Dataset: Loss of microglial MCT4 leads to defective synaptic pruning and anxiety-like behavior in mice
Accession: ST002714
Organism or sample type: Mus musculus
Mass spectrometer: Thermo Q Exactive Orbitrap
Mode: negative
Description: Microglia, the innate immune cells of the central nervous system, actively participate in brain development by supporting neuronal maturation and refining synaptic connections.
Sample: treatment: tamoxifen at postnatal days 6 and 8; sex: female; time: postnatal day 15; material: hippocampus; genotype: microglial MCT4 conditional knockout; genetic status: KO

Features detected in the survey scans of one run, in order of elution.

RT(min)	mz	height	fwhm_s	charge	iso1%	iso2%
1.74	434.884	1.6e4	2	-	-	-
1.74	421.866	1.6e4	3	-	-	-
1.74	290.943	1.6e4	8	-	-	-
1.74	386.884	1.6e4	4	-	-	-
1.74	412.933	1.5e4	2	-	-	-
1.74	270.870	1.5e4	2	-	-	-
1.74	404.857	1.5e4	3	-	-	-
1.74	373.866	1.5e4	4	-	-	-
1.74	295.889	1.4e4	10	-	-	-
1.74	150.909	1.4e4	5	-	-	-
1.74	190.985	1.4e4	4	-	-	-
1.74	180.947	1.4e4	2	-	-	-
1.74	269.872	1.4e4	3	-	-	-
1.74	183.897	1.3e4	5	-	-	-
1.74	400.900	1.3e4	3	-	-	-
1.74	276.927	1.3e4	8	-	-	-
1.74	407.850	1.2e4	3	-	-	-
1.74	104.948	1.1e4	3	-	-	-
1.74	372.868	1.1e4	4	-	-	-
1.74	225.113	1.1e4	2	-	-	-
1.74	306.946	1.1e4	3	-	-	-
1.74	76.932	1.0e4	3	-	-	-
1.74	310.903	1.0e4	7	-	-	-
1.74	292.930	1.0e4	3	-	-	-
1.74	166.931	8.8e3	8	-	-	-
1.74	155.106	8.8e3	5	-	-	-
1.74	278.914	8.5e3	4	-	-	-
1.75	241.573	6.9e4	2	-	-	-
1.75	234.064	4.6e4	2	-	-	-
1.75	303.961	3.1e4	4	-	-	-
1.75	284.990	2.5e4	10	-	-	-
1.75	486.989	1.9e4	3	-	-	-
1.75	444.817	1.5e4	2	-	-	-
1.75	240.064	1.5e4	2	-	-	-
1.75	500.880	1.2e4	2	-	-	-
1.75	118.953	1.2e4	4	-	-	-
1.75	385.899	1.1e4	2	-	-	-
1.75	233.867	1.1e4	6	-	-	-
1.75	283.888	1.1e4	4	-	-	-
1.75	359.850	1.0e4	2	-	-	-
